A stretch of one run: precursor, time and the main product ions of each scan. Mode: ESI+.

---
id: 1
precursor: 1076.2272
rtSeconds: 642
mz: [87.043,200.121,1052.712,1053.236,1067.306,1073.146,1073.249,1073.745,1074.261,1076.234]
intensity: [5,3,3,6,3,5,22,24,16,100]

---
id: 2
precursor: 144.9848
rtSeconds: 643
mz: [121.965,123.968,131.963,144.982]
intensity: [100,6,16,41]

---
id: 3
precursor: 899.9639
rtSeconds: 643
mz: [87.043,117.095,496.830,612.404,621.432,853.582,880.263,897.986,898.308,899.961]
intensity: [8,7,6,10,6,8,9,16,27,100]

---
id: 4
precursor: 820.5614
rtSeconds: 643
mz: [87.044,175.133,383.263,438.295,802.892,803.225,803.564,816.567,817.064,818.586]
intensity: [100,38,29,33,78,86,35,43,43,59]

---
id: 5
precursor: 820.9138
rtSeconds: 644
mz: [87.045,797.561,802.878,803.233,803.576,806.888,816.571,817.577,818.578,820.917]
intensity: [72,45,84,64,40,39,49,40,100,70]

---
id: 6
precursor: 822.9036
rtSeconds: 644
mz: [802.885,803.221,803.558,803.888,819.900,820.238,820.573,820.922,821.258,822.898]
intensity: [16,37,15,11,33,44,56,35,16,100]

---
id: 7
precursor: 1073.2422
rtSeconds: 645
mz: [87.043,117.089,203.132,649.423,827.654,988.661,1052.719,1071.272,1071.384,1071.662]
intensity: [100,23,31,34,26,28,52,26,29,27]

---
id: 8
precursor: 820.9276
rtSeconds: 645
mz: [87.044,117.091,497.335,795.543,802.886,803.241,803.556,818.261,818.588,819.263]
intensity: [100,47,47,61,41,55,66,52,53,86]

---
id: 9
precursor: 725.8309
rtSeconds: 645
mz: [81.032,87.044,175.133,685.436,686.444,723.162,723.502,723.833,724.170,725.830]
intensity: [9,16,7,31,20,23,25,33,20,100]

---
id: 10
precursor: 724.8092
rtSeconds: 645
mz: [87.043,200.120,203.125,315.197,337.104,685.436,686.444,721.513,723.160,724.814]
intensity: [24,10,9,7,8,50,18,11,19,100]

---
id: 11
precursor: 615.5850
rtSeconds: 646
mz: [101.073,158.966,242.927,309.318,337.104,611.887,612.417,613.341,613.434,615.581]
intensity: [9,9,9,8,10,15,24,8,8,100]

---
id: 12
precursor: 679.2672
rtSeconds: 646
mz: [226.952,337.105,338.105,365.137,366.142,367.142,631.395,663.459,676.446,677.415]
intensity: [5,65,12,100,24,4,5,4,4,32]

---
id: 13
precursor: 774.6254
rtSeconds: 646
mz: [101.095,226.948,393.230,706.503,706.634,707.639,720.503,725.487,772.544,772.868]
intensity: [12,18,11,13,100,42,14,13,17,12]

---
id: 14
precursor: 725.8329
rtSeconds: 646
mz: [87.044,267.180,685.437,686.440,723.156,723.505,723.835,724.180,724.247,725.828]
intensity: [21,9,40,24,17,25,19,21,9,100]

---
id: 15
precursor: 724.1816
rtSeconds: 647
mz: [81.031,87.044,117.090,685.438,686.435,721.463,721.501,721.843,722.513,724.182]
intensity: [17,36,24,100,45,26,23,17,23,22]

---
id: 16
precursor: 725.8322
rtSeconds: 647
mz: [81.031,87.044,233.177,685.435,686.438,723.160,723.492,723.841,724.178,725.831]
intensity: [8,22,8,41,15,12,14,20,16,100]

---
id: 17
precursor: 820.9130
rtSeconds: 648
mz: [117.091,273.188,505.331,525.352,615.579,737.505,802.881,816.559,818.920,820.910]
intensity: [63,41,37,46,44,49,75,58,46,100]

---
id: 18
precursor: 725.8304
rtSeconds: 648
mz: [117.090,215.144,233.172,685.436,686.437,723.167,723.498,723.825,724.187,725.832]
intensity: [12,5,5,22,10,9,11,11,10,100]

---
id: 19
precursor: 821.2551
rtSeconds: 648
mz: [87.044,101.096,117.091,438.291,525.849,615.576,795.548,802.883,803.565,821.247]
intensity: [36,42,41,53,43,40,53,38,50,100]

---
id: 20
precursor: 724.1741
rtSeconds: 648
mz: [87.043,117.089,215.147,273.184,302.215,389.248,685.428,686.436,721.501,724.174]
intensity: [48,28,14,14,14,16,100,23,15,23]

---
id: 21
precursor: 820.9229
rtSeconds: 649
mz: [87.044,273.184,286.862,337.102,409.269,438.292,802.884,803.214,819.262,820.916]
intensity: [27,15,17,18,15,15,23,16,15,100]

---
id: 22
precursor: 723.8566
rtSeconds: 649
mz: [87.044,117.091,175.134,200.121,215.159,287.686,685.434,686.445,709.811,721.498]
intensity: [44,37,41,20,32,23,100,49,18,51]

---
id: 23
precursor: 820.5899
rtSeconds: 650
mz: [81.033,87.045,99.078,157.123,337.109,364.253,496.340,802.881,816.555,820.585]
intensity: [41,43,59,45,33,35,39,47,57,100]

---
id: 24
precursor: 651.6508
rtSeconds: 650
mz: [337.105,338.106,339.110,648.444]
intensity: [100,25,3,9]

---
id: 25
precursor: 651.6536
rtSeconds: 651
mz: [337.105,338.112,648.449,649.430]
intensity: [100,18,4,5]

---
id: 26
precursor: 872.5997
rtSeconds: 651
mz: [87.042,226.950,258.164,337.105,438.798,559.522,868.581,870.109,870.598,872.587]
intensity: [20,29,19,16,20,23,31,20,31,100]

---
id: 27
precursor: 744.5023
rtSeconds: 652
mz: [87.044,337.109,365.132,725.494,725.840,741.510,742.249,742.509,742.843,744.497]
intensity: [40,14,19,24,18,29,16,24,42,100]

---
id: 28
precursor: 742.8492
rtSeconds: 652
mz: [87.043,117.090,229.139,258.180,338.113,686.792,713.994,739.842,740.862,741.216]
intensity: [100,49,57,51,49,60,55,63,54,64]

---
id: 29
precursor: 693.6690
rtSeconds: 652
mz: [87.041,101.071,213.129,262.148,362.939,420.977,623.012,645.455,690.468,691.459]
intensity: [11,100,12,14,15,10,11,16,61,73]

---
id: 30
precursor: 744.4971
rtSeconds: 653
mz: [87.044,117.089,203.130,337.106,725.505,725.837,741.997,742.514,742.847,744.502]
intensity: [23,14,12,13,24,15,12,31,31,100]

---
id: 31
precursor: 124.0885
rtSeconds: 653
mz: [83.063,122.079,124.087]
intensity: [6,1,100]

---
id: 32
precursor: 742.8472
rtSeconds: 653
mz: [81.030,87.045,139.079,565.886,626.417,690.114,739.774,740.515,741.179,742.848]
intensity: [42,100,35,35,42,36,45,42,61,73]

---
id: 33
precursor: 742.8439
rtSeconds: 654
mz: [81.029,87.044,186.130,200.122,295.850,365.137,545.378,739.515,740.624,742.840]
intensity: [34,60,22,26,22,25,23,41,25,100]

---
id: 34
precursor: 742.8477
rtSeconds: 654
mz: [87.043,226.951,258.165,316.204,337.097,365.142,724.796,725.494,740.744,742.858]
intensity: [62,30,25,25,45,25,23,46,26,100]

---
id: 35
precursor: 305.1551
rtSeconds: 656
mz: [187.005,212.246,238.120,250.867,261.113,262.890,303.107,303.153,305.157]
intensity: [4,6,4,3,4,5,5,3,100]

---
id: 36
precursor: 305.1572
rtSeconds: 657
mz: [80.949,130.898,136.006,168.062,212.236,232.088,236.992,303.131,303.175,305.156]
intensity: [3,3,3,3,7,4,5,7,3,100]

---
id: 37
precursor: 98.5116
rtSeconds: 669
mz: [77.998,87.004,88.005,90.947,95.011,96.009,97.009]
intensity: [5,84,6,5,5,100,12]

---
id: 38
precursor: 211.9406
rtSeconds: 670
mz: [105.035,143.998,147.990,149.060,150.063,162.006,170.913,188.925,193.931,211.940]
intensity: [35,15,15,80,13,20,56,91,17,100]

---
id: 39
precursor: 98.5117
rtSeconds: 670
mz: [74.942,86.005,87.004,87.950,88.003,90.949,95.011,95.882,96.009,97.010]
intensity: [4,3,100,3,4,11,6,3,81,32]

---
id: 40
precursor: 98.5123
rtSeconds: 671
mz: [77.997,86.006,87.004,88.004,90.949,94.947,95.978,96.010,97.009]
intensity: [12,12,100,13,4,3,4,91,39]

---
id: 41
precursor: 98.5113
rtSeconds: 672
mz: [82.997,87.004,88.005,96.009,97.009]
intensity: [4,100,5,89,14]

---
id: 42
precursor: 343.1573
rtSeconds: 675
mz: [105.035,153.997,163.076,164.079,228.857,238.932,295.885,318.904,319.195,322.866]
intensity: [23,5,100,15,4,4,6,5,5,4]

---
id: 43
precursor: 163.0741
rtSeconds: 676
mz: [99.953,102.950,105.034,106.037,113.966,119.973,133.981,135.984,140.007,163.075]
intensity: [11,6,66,7,9,14,9,8,11,100]

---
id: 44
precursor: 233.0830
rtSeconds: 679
mz: [105.033,152.907,170.913,175.103,188.923,189.063,189.943,190.925,191.979,211.937]
intensity: [48,14,19,14,31,16,15,15,20,100]

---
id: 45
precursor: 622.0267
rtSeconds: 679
mz: [243.939,310.026,380.262,393.975,482.750,484.790,540.002,585.323,605.904,622.031]
intensity: [13,10,11,12,11,13,14,13,10,100]

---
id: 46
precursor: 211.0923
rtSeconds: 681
mz: [105.033,125.980,149.060,169.128,170.914,171.032,188.923,193.925,206.938,207.916]
intensity: [46,6,100,6,44,6,17,17,6,9]

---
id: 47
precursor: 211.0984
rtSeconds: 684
mz: [89.062,105.033,136.075,149.060,170.913,188.923,190.964,193.938,195.127,205.926]
intensity: [5,27,4,100,13,10,7,6,9,5]

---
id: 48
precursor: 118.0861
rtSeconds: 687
mz: [76.933,94.947,98.986,113.952,118.085]
intensity: [5,7,5,4,100]

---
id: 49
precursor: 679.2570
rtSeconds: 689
mz: [163.074,337.102,338.112,365.137,400.783,560.183,561.334,594.861,628.845,629.343]
intensity: [11,62,11,100,15,13,11,12,10,10]

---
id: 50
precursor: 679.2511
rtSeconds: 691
mz: [337.103,338.090,365.084,365.135,366.138,376.710,476.237,569.704,576.218,582.735]
intensity: [43,17,13,100,21,10,10,10,9,8]

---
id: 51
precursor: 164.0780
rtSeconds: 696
mz: [105.017,105.035,106.039,113.962,124.085,139.982,164.076]
intensity: [24,100,28,19,40,35,42]

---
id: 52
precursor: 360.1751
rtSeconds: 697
mz: [105.033,149.058,163.074,164.078,213.848,267.884,283.849,295.875,295.929,329.845]
intensity: [25,5,100,25,3,5,3,6,5,4]

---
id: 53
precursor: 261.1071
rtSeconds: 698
mz: [133.085,134.100,169.963,190.023,190.939,218.934,238.876,238.947,255.924,261.108]
intensity: [5,6,8,6,6,7,8,12,6,100]

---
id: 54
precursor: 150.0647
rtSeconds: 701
mz: [77.036,95.051,105.009,105.032,118.984,127.978,132.004,146.027,146.979,150.063]
intensity: [8,7,7,82,8,6,13,6,8,100]

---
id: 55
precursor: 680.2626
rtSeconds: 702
mz: [337.107,338.108,365.132,366.097,366.140,367.136,446.344,471.413,626.833,658.844]
intensity: [84,20,100,6,30,6,6,6,5,5]

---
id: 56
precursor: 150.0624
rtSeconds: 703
mz: [97.972,105.034,106.048,107.040,108.987,126.963,131.978,132.004,135.993,150.064]
intensity: [8,56,7,6,7,10,6,18,7,100]

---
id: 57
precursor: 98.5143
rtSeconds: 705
mz: [77.004,87.004,88.005,88.953,90.948,92.952,96.009,97.010]
intensity: [48,100,34,55,31,28,100,43]

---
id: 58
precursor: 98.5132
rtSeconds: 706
mz: [77.999,84.949,86.007,87.004,90.948,96.009,97.009]
intensity: [13,7,5,48,13,100,15]

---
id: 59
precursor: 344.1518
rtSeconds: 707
mz: [105.033,111.089,163.075,164.079,310.934]
intensity: [25,4,100,16,3]

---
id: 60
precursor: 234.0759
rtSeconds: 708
mz: [105.062,172.957,180.903,182.003,193.928,205.930,206.937,211.945,215.022,229.950]
intensity: [28,31,47,31,77,31,40,100,29,29]

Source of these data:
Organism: Homo sapiens
Instrument: maXis
Run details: material: feces
Title: Danone fermentation study
